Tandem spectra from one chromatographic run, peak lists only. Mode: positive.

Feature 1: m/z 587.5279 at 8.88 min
(344.9902,10000)
(67.0100,9379)
(104.9957,9379)
(320.9487,8283)
(149.0953,8125)
(269.0029,7967)
(499.8812,7815)
(135.0021,7657)
(460.3131,7657)
(244.9519,7346)
(241.2530,7188)
(319.9449,7188)
(256.9856,7030)
(337.0927,6561)
(358.1722,6409)
(164.9283,6251)
(295.0930,6251)
(342.2162,6251)
(442.8654,6251)
(343.1733,6093)
(378.7639,6093)
(220.1103,5940)
(337.0270,5940)
(343.8884,5782)
(585.5652,5782)
(222.1418,5627)
(444.9813,5627)
(120.0106,5469)
(555.8458,5469)
(301.9301,5158)
(342.8705,5158)
(407.8158,5158)
(498.8857,5158)
(266.8814,5000)
(287.2783,5000)
(293.0027,5000)

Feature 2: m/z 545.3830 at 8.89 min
(186.9937,10000)
(129.9893,6591)
(187.9961,6250)
(222.9012,5909)
(175.1019,5795)
(223.0022,5682)
(263.1747,5682)
(353.2665,5227)
(344.9169,5114)
(413.7404,5114)
(449.9196,5000)
(463.0354,5000)
(345.0140,4886)
(164.9207,4773)
(505.0519,4432)
(158.9638,4318)
(262.9779,4318)
(293.9702,4318)
(322.0969,4318)
(373.8647,4205)
(380.9459,4091)
(387.8311,4091)
(417.0557,4091)
(203.0590,3977)
(211.9994,3977)
(384.9190,3977)
(416.0370,3977)
(484.0778,3977)
(488.4058,3977)
(222.9606,3864)
(461.1839,3864)
(534.2883,3750)
(383.2305,3523)
(527.2011,3523)
(306.2369,3409)
(529.4683,3295)

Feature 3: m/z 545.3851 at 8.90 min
(264.9874,10000)
(407.2776,10000)
(132.9901,8640)
(268.9925,8470)
(379.3328,7623)
(184.8869,7285)
(357.8747,7285)
(358.8987,7285)
(389.2419,7285)
(489.2496,7285)
(128.9551,6946)
(184.9167,6946)
(217.0028,6946)
(301.2082,6946)
(431.1590,6946)
(501.4026,6946)
(401.0809,6776)
(450.6873,6776)
(468.8638,6776)
(228.9868,6607)
(385.1956,6607)
(323.2219,6438)
(543.4364,6438)
(222.9664,6268)
(104.9881,6099)
(417.7787,6099)
(266.8975,5929)
(298.9484,5929)
(535.3871,5760)
(503.2924,5591)
(292.9038,5252)
(313.1974,5252)
(385.0163,5252)
(461.3117,5252)
(533.9433,5252)
(142.9367,5082)

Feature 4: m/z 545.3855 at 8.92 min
(112.9437,10000)
(217.0877,8207)
(304.9957,7611)
(199.0241,7014)
(408.8965,7014)
(135.0529,6861)
(248.0489,6861)
(310.9211,6861)
(381.7650,6712)
(260.9340,6414)
(302.8705,6414)
(284.0549,6265)
(300.9321,6265)
(326.9039,6265)
(228.9838,6116)
(248.9109,5818)
(542.9134,5818)
(104.9942,5668)
(481.9447,5668)
(271.0819,5519)
(523.8729,5370)
(130.9910,5221)
(184.8869,5221)
(256.9437,5221)
(344.9806,5221)
(519.1047,5221)
(211.9847,5072)
(529.4954,5072)
(378.3365,4923)
(463.2700,4923)
(298.9553,4774)
(416.3004,4774)
(406.8563,4625)
(432.2829,4625)
(349.2226,4327)
(543.3954,4029)

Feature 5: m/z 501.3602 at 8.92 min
(186.9985,10000)
(128.9529,6884)
(104.9929,6494)
(135.1153,5975)
(184.8858,5846)
(255.0170,5846)
(110.0815,5585)
(326.1996,5585)
(157.0813,5456)
(417.4373,5456)
(268.9935,5324)
(188.0001,5195)
(298.0208,5195)
(323.1468,5195)
(421.9838,5195)
(385.0514,5066)
(436.6849,5066)
(197.2298,4934)
(233.9333,4805)
(254.9767,4805)
(287.1871,4805)
(498.3126,4805)
(472.2716,4548)
(485.3384,4286)
(188.8312,4158)
(238.8681,4158)
(499.4230,4158)
(357.1566,3766)
(448.9328,3766)
(461.3630,3766)
(369.1806,3378)
(172.9951,3247)
(418.9989,3247)
(499.3652,3247)
(228.8966,3116)
(463.2785,3116)

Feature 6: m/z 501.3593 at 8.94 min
(186.9892,10000)
(268.9995,9198)
(104.9860,6428)
(184.8951,5358)
(187.0130,4911)
(223.0734,4821)
(175.0278,4642)
(390.1331,4642)
(456.9316,4642)
(251.0931,4463)
(156.9867,4374)
(173.0187,4374)
(332.9287,4374)
(235.1912,4284)
(201.0999,4195)
(219.0082,4195)
(205.0018,4106)
(302.0233,4106)
(418.9950,4106)
(421.1592,4016)
(298.1754,3751)
(403.2385,3751)
(482.1588,3751)
(193.0796,3661)
(254.9744,3661)
(337.0634,3661)
(336.2206,3572)
(332.8889,3393)
(305.1104,3304)
(416.1099,3304)
(255.0379,3214)
(499.3387,3214)
(499.3743,3214)
(188.0178,3125)
(386.1410,3125)
(199.0017,3035)

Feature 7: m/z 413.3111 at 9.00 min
(184.8927,10000)
(251.1311,7224)
(182.8970,6112)
(330.2385,5556)
(189.9315,5223)
(371.1750,5223)
(237.1564,5114)
(181.0621,5000)
(239.0405,4891)
(263.0135,4891)
(262.0018,4777)
(324.0521,4667)
(411.4704,4667)
(185.9811,4444)
(257.0619,4335)
(411.3494,4223)
(329.1697,3890)
(282.0211,3667)
(198.9878,3555)
(264.9002,3555)
(353.0797,3555)
(310.3116,3446)
(289.0101,3334)
(394.3277,3222)
(246.8448,3111)
(164.9309,2890)
(249.1120,2890)
(232.0910,2557)
(148.1015,2445)
(296.9098,2222)

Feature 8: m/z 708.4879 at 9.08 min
(551.3303,10000)
(607.3844,7744)
(495.2632,6436)
(664.4628,5337)
(552.3314,4902)
(663.4544,4749)
(496.2677,4661)
(665.4733,2429)
(608.4014,2341)
(266.8944,1641)
(609.3975,1576)
(554.3532,1422)
(550.7352,1400)
(553.3436,1313)
(439.1997,1292)
(297.0057,1270)
(568.8725,1270)
(363.9951,1182)
(186.9913,1116)
(299.0345,1116)
(357.1305,1094)
(442.6729,1072)
(406.7964,1050)
(512.8173,1050)
(643.7292,1050)
(104.9931,1028)
(624.9181,1028)
(232.9065,984)
(482.8710,984)
(222.8834,963)
(323.0683,963)
(465.1983,963)
(551.0760,941)
(611.6763,941)
(129.9802,919)
(226.8854,919)

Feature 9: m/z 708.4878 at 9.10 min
(607.3922,10000)
(551.3296,8501)
(663.4561,7686)
(495.2641,5376)
(608.3907,4158)
(664.4547,3408)
(496.2697,3367)
(552.3322,2656)
(186.9975,1582)
(553.3210,1561)
(609.4012,1440)
(217.0499,1278)
(439.2051,1237)
(497.2609,1197)
(665.4472,1156)
(184.8952,1116)
(246.9792,1116)
(437.8788,1116)
(599.4867,1075)
(607.5327,1075)
(363.1748,1055)
(497.3592,1055)
(651.2081,1055)
(187.2090,1014)
(202.0854,1014)
(362.9868,1014)
(672.4382,1014)
(334.6838,994)
(268.9951,974)
(495.3252,974)
(311.2792,953)
(475.1417,953)
(663.5594,933)
(438.8781,912)
(441.2057,912)
(610.1381,912)

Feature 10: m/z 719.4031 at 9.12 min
(228.9832,10000)
(441.2296,6719)
(392.9970,6247)
(269.0015,2864)
(365.1003,2864)
(643.8759,2864)
(368.9366,2812)
(451.8495,2812)
(679.3763,2657)
(371.1974,2604)
(309.8984,2552)
(310.8689,2552)
(146.9735,2500)
(256.0299,2448)
(334.1966,2448)
(365.8606,2448)
(104.9923,2395)
(188.0071,2395)
(253.9912,2395)
(369.8806,2395)
(551.3066,2395)
(368.0891,2343)
(390.8840,2291)
(471.3608,2291)
(611.9865,2291)
(310.9741,2240)
(472.2981,2240)
(370.1855,2188)
(352.9789,2135)
(594.9042,2135)
(220.0101,2083)
(266.8880,2083)
(499.8592,2083)
(556.8566,2083)
(569.2429,2083)
(313.2119,2031)

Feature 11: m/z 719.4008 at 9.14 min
(186.9942,10000)
(269.0039,8717)
(228.9859,8566)
(292.9655,4510)
(716.9022,4510)
(309.1253,4359)
(496.2690,4135)
(534.8868,4059)
(283.9950,3984)
(310.9671,3984)
(515.0042,3984)
(294.0045,3760)
(350.8456,3760)
(433.0487,3684)
(559.5125,3684)
(375.8671,3609)
(564.7777,3533)
(291.0727,3457)
(390.8723,3457)
(368.8564,3382)
(156.1135,3308)
(175.0389,3308)
(475.0118,3308)
(475.1765,3232)
(184.8941,3156)
(311.0373,3156)
(327.8399,3156)
(533.0530,3156)
(551.3436,3156)
(370.1906,3082)
(413.8742,3082)
(348.9853,3007)
(364.8002,3007)
(495.8969,3007)
(605.4222,3007)
(420.9352,2931)

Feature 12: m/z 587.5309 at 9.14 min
(131.0709,10000)
(259.1290,8617)
(201.0184,8309)
(542.4370,8002)
(585.5220,8002)
(334.2872,7848)
(182.8917,7536)
(272.9386,7536)
(491.7871,7536)
(339.0418,7229)
(466.0784,7229)
(346.8047,7075)
(330.8316,6921)
(231.0984,6767)
(263.1652,6767)
(398.8623,6767)
(203.1102,6614)
(107.0461,6306)
(159.0799,6306)
(236.0309,6306)
(268.9941,6306)
(491.0510,6306)
(584.5190,6306)
(163.1202,6153)
(262.9942,6153)
(280.9903,6153)
(288.9494,5999)
(357.8715,5999)
(476.2174,5999)
(343.2178,5692)
(535.3419,5692)
(312.3222,5538)
(104.9883,5384)
(150.9759,5384)
(361.2387,5384)
(530.9523,5384)

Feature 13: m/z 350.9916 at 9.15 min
(104.9915,10000)
(186.9979,7705)
(184.8905,2352)
(268.9942,1434)
(272.0883,1320)
(174.9494,994)
(186.8854,956)
(93.9201,918)
(132.0060,898)
(226.8916,898)
(257.1831,898)
(348.1796,841)
(281.2070,784)
(222.8925,765)
(349.1859,765)
(270.0323,746)
(105.9973,612)
(184.9764,593)
(187.9989,593)
(224.9726,593)
(289.1826,593)
(291.1507,593)
(185.8917,555)
(104.8660,516)

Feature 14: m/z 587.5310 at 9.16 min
(186.9934,10000)
(269.0021,8332)
(507.1555,7879)
(580.1940,7579)
(585.5227,7579)
(341.0811,7425)
(367.0564,7275)
(567.2764,7275)
(548.9224,7121)
(250.0172,6972)
(475.1857,6972)
(415.9242,6668)
(441.3234,6668)
(244.9555,6518)
(252.1662,6518)
(262.9720,6518)
(214.7707,6214)
(318.1942,6214)
(339.0641,6061)
(344.2210,6061)
(371.1558,6061)
(510.7265,5911)
(417.0768,5757)
(285.2097,5607)
(482.6578,5607)
(45.0449,5457)
(284.2836,5457)
(372.1717,5304)
(531.2645,5304)
(311.7149,5154)
(388.8467,5154)
(478.1684,5154)
(541.8959,5154)
(248.9461,5000)
(258.9692,5000)
(344.9851,5000)

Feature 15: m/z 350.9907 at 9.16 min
(186.9962,10000)
(104.9915,4619)
(184.8896,1522)
(185.8909,1433)
(187.9964,1433)
(269.0052,1133)
(225.9074,1044)
(348.2640,1027)
(318.0843,991)
(129.9895,867)
(145.0777,761)
(328.2365,726)
(182.8973,690)
(313.2651,584)
(289.1830,566)
(156.9995,549)
(349.1918,513)
(311.0341,407)
(111.1128,389)
(270.7716,372)
(188.1873,354)
(188.0804,319)

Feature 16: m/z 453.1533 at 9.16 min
(371.1610,10000)
(372.1685,1825)
(285.2232,1340)
(373.1652,1155)
(181.1159,969)
(380.0971,931)
(205.9487,912)
(212.0374,912)
(193.9237,875)
(368.2079,875)
(372.2292,838)
(395.7828,838)
(374.1750,819)
(186.9956,801)
(294.9877,801)
(184.8874,782)
(311.2867,764)
(390.1772,745)
(113.8610,726)
(312.3085,726)
(438.3082,726)
(374.3059,707)
(185.8838,689)
(283.8814,689)
(368.3665,689)
(439.2162,689)
(185.9652,670)
(386.7399,652)
(425.1649,652)
(389.1605,615)
(218.0562,596)
(369.1548,596)
(433.1071,522)
(386.1770,484)
(436.2207,484)
(372.3942,372)

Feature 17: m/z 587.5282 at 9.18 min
(284.8404,10000)
(355.1421,5445)
(300.2950,5346)
(219.0969,5247)
(332.8750,5147)
(477.2078,5147)
(528.0470,5051)
(493.2969,4853)
(503.2935,4753)
(585.5493,4654)
(585.8886,4654)
(343.2328,4555)
(357.1611,4555)
(420.1200,4555)
(263.0018,4456)
(548.9130,4357)
(279.1435,4257)
(496.5618,4257)
(159.0794,4158)
(371.1740,4158)
(585.4551,4158)
(128.9487,4059)
(254.9876,4059)
(166.8701,3960)
(502.3743,3960)
(176.0587,3761)
(442.8577,3761)
(580.3279,3761)
(336.8560,3665)
(401.3048,3566)
(541.5486,3566)
(543.1603,3566)
(270.0064,3467)
(345.2510,3467)
(425.9934,3268)
(441.3232,3268)

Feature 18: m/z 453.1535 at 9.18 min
(371.1621,10000)
(372.1661,5283)
(373.1654,1769)
(389.1996,1548)
(184.8901,1523)
(172.9786,1376)
(187.0006,1351)
(430.2727,1229)
(295.1106,1204)
(128.9509,1155)
(369.3591,1130)
(244.9897,1105)
(413.0982,1105)
(371.2169,1081)
(129.9895,1032)
(371.2783,1032)
(375.1738,1032)
(182.8891,1007)
(332.8859,934)
(371.3884,934)
(189.0206,909)
(438.0749,909)
(293.0032,860)
(321.1666,836)
(374.3076,836)
(372.0910,811)
(368.3566,786)
(374.1576,737)
(311.2936,712)
(226.8768,688)
(301.1433,688)
(372.7549,639)
(389.1654,639)
(369.0096,590)
(437.2263,590)
(372.2292,565)

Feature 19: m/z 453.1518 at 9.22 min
(371.1611,10000)
(372.1583,3110)
(228.9962,1448)
(269.0144,1313)
(389.1902,1287)
(272.0522,1180)
(301.8923,1153)
(232.9860,1126)
(391.2104,1099)
(128.9508,1046)
(292.8599,1046)
(371.9411,1046)
(315.1188,965)
(373.1693,965)
(188.0316,885)
(291.9554,858)
(184.8899,831)
(206.9914,831)
(201.0155,804)
(266.7679,804)
(291.2084,804)
(307.9586,804)
(366.1117,804)
(186.9914,778)
(209.9631,778)
(231.9396,778)
(369.3454,778)
(311.1705,724)
(387.1776,697)
(98.0287,670)
(150.1292,670)
(253.8930,643)
(346.8784,617)
(451.2538,590)

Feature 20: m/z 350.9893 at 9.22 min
(186.9975,10000)
(104.9905,6660)
(268.9987,2900)
(184.8889,2864)
(188.0031,1277)
(105.9932,949)
(294.1477,876)
(322.3184,839)
(273.9217,821)
(266.9075,803)
(269.9926,785)
(349.1859,785)
(319.1310,712)
(348.2575,712)
(74.0289,675)
(182.0831,675)
(310.1260,675)
(175.0310,657)
(201.1452,638)
(185.8917,620)
(107.9637,566)
(332.2001,547)
(334.1530,529)
(189.0747,456)
(230.9019,420)

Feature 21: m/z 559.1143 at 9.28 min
(557.4487,10000)
(371.1691,7769)
(228.9810,7499)
(128.9487,6553)
(287.0103,5945)
(371.2208,4730)
(223.0679,4325)
(184.8838,3852)
(356.0646,3717)
(225.0623,3649)
(401.3208,3649)
(267.0033,3582)
(133.0799,3514)
(268.0070,3177)
(228.0525,3109)
(266.8623,3109)
(340.0409,3109)
(264.2828,3042)
(282.3087,3042)
(118.9695,2973)
(302.2002,2973)
(426.3424,2973)
(339.8628,2905)
(355.0559,2905)
(230.8931,2838)
(293.8855,2838)
(427.2215,2838)
(475.0252,2838)
(266.9078,2770)
(325.2134,2770)
(343.3397,2770)
(153.0503,2703)
(185.2093,2703)
(224.0725,2703)
(299.3102,2703)
(544.0737,2703)

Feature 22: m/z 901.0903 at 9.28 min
(186.9942,10000)
(268.9988,8640)
(292.9862,7900)
(228.9874,7410)
(661.9400,6915)
(383.2166,6545)
(301.2123,6175)
(352.9793,6050)
(453.1674,6050)
(517.0872,6050)
(567.8826,5925)
(239.7885,5555)
(410.9588,5555)
(677.7505,5433)
(149.0446,5310)
(262.9751,5310)
(325.2134,5310)
(406.8572,5310)
(681.9193,5310)
(104.9896,5185)
(434.0086,5185)
(540.2952,5185)
(546.8557,5185)
(273.3102,5063)
(540.8871,5063)
(898.2706,5063)
(571.1476,4937)
(683.2129,4815)
(282.8670,4693)
(686.4446,4693)
(268.8476,4567)
(543.1417,4567)
(556.9464,4567)
(785.8755,4445)
(573.7930,4320)
(676.9173,4320)

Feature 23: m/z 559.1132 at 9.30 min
(358.0636,10000)
(299.0637,9490)
(284.0488,9286)
(228.9859,7959)
(287.0182,7041)
(553.8251,6224)
(208.0343,6020)
(264.9038,6020)
(357.0619,5306)
(474.3709,5000)
(484.8095,5000)
(266.9984,4898)
(244.9523,4796)
(225.0686,4694)
(269.0824,4694)
(454.1991,4694)
(128.9577,4592)
(210.0382,4592)
(390.8884,4592)
(355.0724,4490)
(544.1761,4490)
(253.9566,4388)
(313.9799,4388)
(308.9019,4286)
(510.3354,4286)
(225.0413,4184)
(226.0509,4184)
(227.0625,4184)
(282.0582,4184)
(234.0768,4082)
(314.9955,4082)
(356.0829,4082)
(267.9907,3980)
(268.9995,3980)
(389.1407,3980)

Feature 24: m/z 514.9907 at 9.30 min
(186.9945,10000)
(268.9989,4465)
(184.8901,3228)
(104.9910,2421)
(128.9498,1858)
(189.0048,1163)
(269.9900,1163)
(151.1840,1125)
(403.2352,1032)
(459.3544,1013)
(148.1234,957)
(243.0175,957)
(290.8626,957)
(175.0495,919)
(115.9650,900)
(355.2095,900)
(376.2067,900)
(149.0567,863)
(433.2699,863)
(174.1351,844)
(432.2011,826)
(90.0145,807)
(458.3959,788)
(106.8714,769)
(207.8823,769)
(266.9175,769)
(186.0709,751)
(267.0027,732)
(269.9541,732)
(270.9973,732)
(444.3907,732)
(226.8917,713)
(187.0514,694)
(271.0628,694)
(311.3071,694)
(483.4006,694)

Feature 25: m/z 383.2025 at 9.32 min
(301.2124,10000)
(302.2149,2788)
(104.9916,2524)
(96.1126,1071)
(184.9009,1010)
(324.3282,1010)
(195.0940,970)
(222.9750,909)
(220.8755,889)
(381.2338,848)
(305.1743,828)
(319.2343,828)
(235.1063,788)
(219.0999,728)
(282.1150,646)
(286.9418,646)
(340.2698,646)
(340.3615,646)
(380.1939,626)
(222.9075,586)
(242.1314,586)
(302.2693,586)

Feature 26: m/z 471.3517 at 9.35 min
(144.0804,10000)
(309.1115,7721)
(309.2094,7544)
(333.1760,7544)
(430.0126,7368)
(469.3047,7191)
(222.9668,6667)
(327.0987,6667)
(372.1982,6314)
(167.0782,5613)
(243.0945,5436)
(469.4504,5265)
(177.1686,5088)
(469.4202,5088)
(184.8819,4912)
(337.1077,4385)
(387.2364,4385)
(229.1076,4211)
(325.9775,4034)
(226.2810,3684)
(469.3615,3333)

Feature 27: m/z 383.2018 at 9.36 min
(301.2104,10000)
(104.9896,1897)
(227.1973,1538)
(282.0414,1359)
(186.9942,1333)
(340.1670,1282)
(381.2414,1256)
(217.0910,1230)
(128.9531,1179)
(249.1750,1102)
(258.7195,1102)
(299.1312,1077)
(301.2674,1025)
(242.8404,1000)
(124.0948,974)
(341.2792,897)
(259.1451,846)
(221.0261,820)
(339.9103,820)
(302.2180,795)
(184.8823,718)
(302.1482,692)
(303.7299,564)
(366.0130,538)

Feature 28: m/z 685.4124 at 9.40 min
(357.1496,10000)
(371.1649,9125)
(353.2817,4287)
(114.0626,4127)
(104.9956,4049)
(256.9919,3968)
(609.4093,3968)
(429.0522,3810)
(603.4080,3731)
(339.1590,3650)
(350.8266,3650)
(496.2690,3650)
(416.9424,3572)
(553.3318,3572)
(569.7366,3493)
(128.9485,3412)
(407.1136,3412)
(430.8913,3412)
(441.1684,3412)
(521.2553,3412)
(667.5126,3333)
(463.7930,3255)
(604.4147,3255)
(517.4440,3095)
(186.9932,3016)
(383.3136,3016)
(386.2000,2937)
(397.3348,2937)
(585.5369,2937)
(620.8391,2937)
(327.2928,2857)
(519.2919,2857)
(545.3681,2857)
(679.3092,2857)
(683.5295,2857)
(226.1583,2778)

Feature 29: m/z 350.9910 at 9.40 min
(104.9910,10000)
(186.9937,6045)
(184.8895,3721)
(269.0020,3293)
(349.1912,1725)
(185.8825,1279)
(45.9598,1105)
(184.9696,1066)
(187.9944,1066)
(76.8931,1047)
(247.9021,911)
(294.9977,911)
(65.9577,853)
(327.0303,833)
(270.0160,814)
(269.1410,775)
(183.1123,756)
(188.9958,756)
(336.2210,756)
(76.8757,737)
(163.0643,737)
(295.0318,717)
(207.8707,698)
(105.9952,640)
(186.8881,640)
(189.0967,640)
(224.8772,620)
(345.2323,581)
(186.0897,543)
(266.8881,523)
(255.0763,465)

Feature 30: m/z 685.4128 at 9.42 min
(371.1579,10000)
(266.8951,5555)
(264.8747,5091)
(528.7418,5000)
(441.1854,4906)
(474.9949,4906)
(683.7744,4630)
(426.9380,4536)
(148.9548,4442)
(521.1876,4442)
(186.9922,4351)
(497.2844,4351)
(605.3770,4351)
(664.4489,4351)
(602.4026,4257)
(682.2932,4257)
(682.4490,4257)
(233.9673,4166)
(253.9757,4166)
(379.9885,4166)
(630.8289,4166)
(415.2390,4072)
(554.1295,4072)
(237.0036,3981)
(537.3779,3981)
(610.3944,3981)
(439.2370,3796)
(602.2611,3796)
(324.8441,3702)
(359.8872,3702)
(506.8106,3702)
(581.2913,3702)
(680.1704,3702)
(465.8127,3611)
(647.3782,3611)
(129.9850,3517)

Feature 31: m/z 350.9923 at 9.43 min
(104.9910,10000)
(184.8891,4680)
(186.9964,3862)
(269.0016,1545)
(270.0031,889)
(349.1804,787)
(87.0228,758)
(109.9503,743)
(291.1578,699)
(184.9793,641)
(187.9925,627)
(185.8907,583)
(349.2866,539)
(188.9928,510)
(225.8894,496)
(280.1578,496)
(221.0026,452)
(129.9827,437)
(186.8095,408)
(187.0786,408)
(125.0626,350)
(187.1494,335)

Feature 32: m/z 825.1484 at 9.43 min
(268.9984,10000)
(187.0025,5972)
(686.4655,4316)
(710.3818,4028)
(301.2070,3957)
(285.1996,3668)
(246.9389,3526)
(475.0166,3526)
(512.9109,3526)
(331.8708,3454)
(711.3780,3454)
(189.9784,3380)
(293.9932,3380)
(302.2140,3380)
(594.9485,3380)
(823.5787,3380)
(359.0352,3237)
(537.9681,3237)
(810.1881,3237)
(303.2139,3166)
(417.0345,3166)
(498.1451,3093)
(563.0593,3093)
(522.9869,3022)
(366.1235,2949)
(401.9824,2949)
(406.3319,2949)
(254.9876,2878)
(521.9869,2878)
(623.9800,2878)
(533.0764,2806)
(720.5566,2806)
(291.8980,2733)
(411.8139,2733)
(498.8866,2733)
(524.2656,2733)

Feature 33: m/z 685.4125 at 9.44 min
(374.8887,10000)
(134.0958,9679)
(144.0757,9191)
(497.1602,9031)
(367.2086,8870)
(443.2009,8389)
(357.1272,8221)
(677.7607,8221)
(446.8001,8061)
(647.4489,7901)
(443.2720,7740)
(605.4261,7580)
(392.9906,7420)
(679.3303,7420)
(184.8896,7256)
(259.1772,7256)
(320.8850,7095)
(457.7915,7095)
(602.4659,7095)
(557.2936,6935)
(371.2782,6775)
(568.1290,6775)
(683.4103,6775)
(228.9826,6611)
(351.3133,6611)
(369.2999,6611)
(496.2472,6611)
(519.0514,6611)
(519.3867,6611)
(611.8936,6450)
(115.0886,6290)
(682.2775,6290)
(444.7596,6130)
(553.3666,6130)
(609.3747,6130)
(269.0074,5966)

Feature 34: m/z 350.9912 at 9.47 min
(104.9920,10000)
(186.9967,5332)
(184.8927,3137)
(269.0003,3064)
(129.9927,869)
(73.9144,839)
(184.9877,839)
(124.0373,810)
(105.9955,692)
(271.0891,663)
(185.8838,619)
(144.9291,604)
(186.8883,589)
(188.0024,589)
(105.0189,560)
(225.8834,560)
(226.0090,560)
(235.1520,545)
(184.8468,530)
(257.1324,530)
(334.2115,515)
(349.1986,501)
(271.1283,471)
(308.8110,412)

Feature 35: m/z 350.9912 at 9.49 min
(104.9917,10000)
(184.8912,3972)
(186.9958,3972)
(268.9973,2239)
(187.9937,1697)
(185.9624,794)
(102.0324,758)
(189.9675,758)
(209.9605,758)
(188.9984,740)
(184.9806,704)
(186.8872,704)
(247.9024,704)
(164.9210,686)
(282.9574,686)
(321.3163,668)
(79.9664,650)
(185.8891,650)
(349.1999,650)
(224.8864,578)
(228.1336,578)
(187.0651,379)

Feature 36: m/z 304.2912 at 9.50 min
(212.2375,10000)
(151.1006,1252)
(91.0554,1185)
(92.0562,1048)
(184.8927,934)
(213.2447,889)
(225.1069,865)
(177.0072,843)
(221.1503,843)
(243.3086,729)
(164.9209,706)
(243.0977,501)

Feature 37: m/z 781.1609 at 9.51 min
(355.0745,10000)
(357.0691,9881)
(269.0008,7024)
(359.0419,6905)
(157.0841,6429)
(300.0640,6429)
(684.4659,6071)
(779.4473,5833)
(242.8621,5595)
(341.1580,5476)
(404.9780,5357)
(453.1612,5357)
(697.5342,5357)
(399.2756,5238)
(533.2415,5238)
(705.5138,5119)
(285.0182,5000)
(523.3824,4881)
(547.3438,4881)
(175.0337,4762)
(223.0648,4762)
(281.0571,4762)
(374.0998,4762)
(434.7095,4643)
(562.3326,4643)
(186.9970,4524)
(351.0019,4524)
(700.4311,4405)
(771.1164,4405)
(226.0448,4286)
(363.0099,4286)
(431.0690,4286)
(508.2933,4286)
(164.0537,4167)
(344.0142,4167)
(524.1152,4167)

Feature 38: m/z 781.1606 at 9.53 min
(119.0585,10000)
(715.6973,9545)
(371.1549,6932)
(285.0122,6818)
(355.0722,6249)
(184.8955,6136)
(163.0315,6022)
(697.4295,6022)
(299.0768,5908)
(358.7752,5794)
(446.1447,5794)
(362.0287,5680)
(373.9000,5680)
(374.1230,5680)
(519.2283,5680)
(341.0296,5566)
(284.0589,5453)
(287.0059,5453)
(353.0130,5339)
(453.1628,5339)
(239.0930,5228)
(283.0443,5228)
(358.0593,5228)
(679.3513,5228)
(357.0776,5114)
(535.1859,5114)
(695.4982,5114)
(777.5579,5114)
(302.0688,4886)
(356.0694,4772)
(743.5635,4772)
(779.4555,4772)
(541.1461,4659)
(370.1259,4545)
(664.4648,4545)
(184.9874,4317)

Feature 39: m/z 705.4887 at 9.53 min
(551.3290,10000)
(663.4537,9053)
(495.2686,7271)
(607.3918,7256)
(608.3970,2671)
(664.4570,2578)
(496.2738,2393)
(552.3269,2019)
(439.2026,1132)
(663.5532,1074)
(670.1617,747)
(357.0672,677)
(519.2554,677)
(343.0487,665)
(446.1951,641)
(548.8758,641)
(665.4824,618)
(660.8047,595)
(227.2087,583)
(253.9788,572)
(383.3100,560)
(327.0926,548)
(685.6998,548)
(184.8872,537)
(445.8256,537)
(551.4365,537)
(608.4833,537)
(621.4095,537)
(186.9956,525)
(230.9234,525)
(497.2557,525)
(211.9948,513)
(223.0560,513)
(589.5043,513)
(608.3241,513)
(662.3030,513)

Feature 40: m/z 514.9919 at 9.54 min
(186.9969,10000)
(104.9910,4023)
(268.9989,3032)
(266.9009,2369)
(184.8875,2247)
(188.0004,1516)
(185.8921,1306)
(189.0560,1115)
(303.7962,1028)
(271.1810,975)
(175.0997,871)
(267.9845,819)
(346.8124,801)
(434.9552,784)
(437.2641,784)
(471.2409,784)
(189.0095,767)
(513.3773,767)
(513.2872,732)
(291.8860,714)
(185.1364,697)
(227.9506,697)
(267.0056,679)
(513.4243,679)
(332.7991,662)
(359.2428,662)
(457.3156,662)
(361.3339,627)
(512.2944,627)
(475.2598,610)
(431.2678,575)
(123.1156,558)
(345.1147,558)
(189.8360,540)
(269.9925,523)
(267.8999,470)

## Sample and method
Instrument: impact
This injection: material: sea spray aerosol; extract: aerosol headspace collection; method: injection 10 uL
Project: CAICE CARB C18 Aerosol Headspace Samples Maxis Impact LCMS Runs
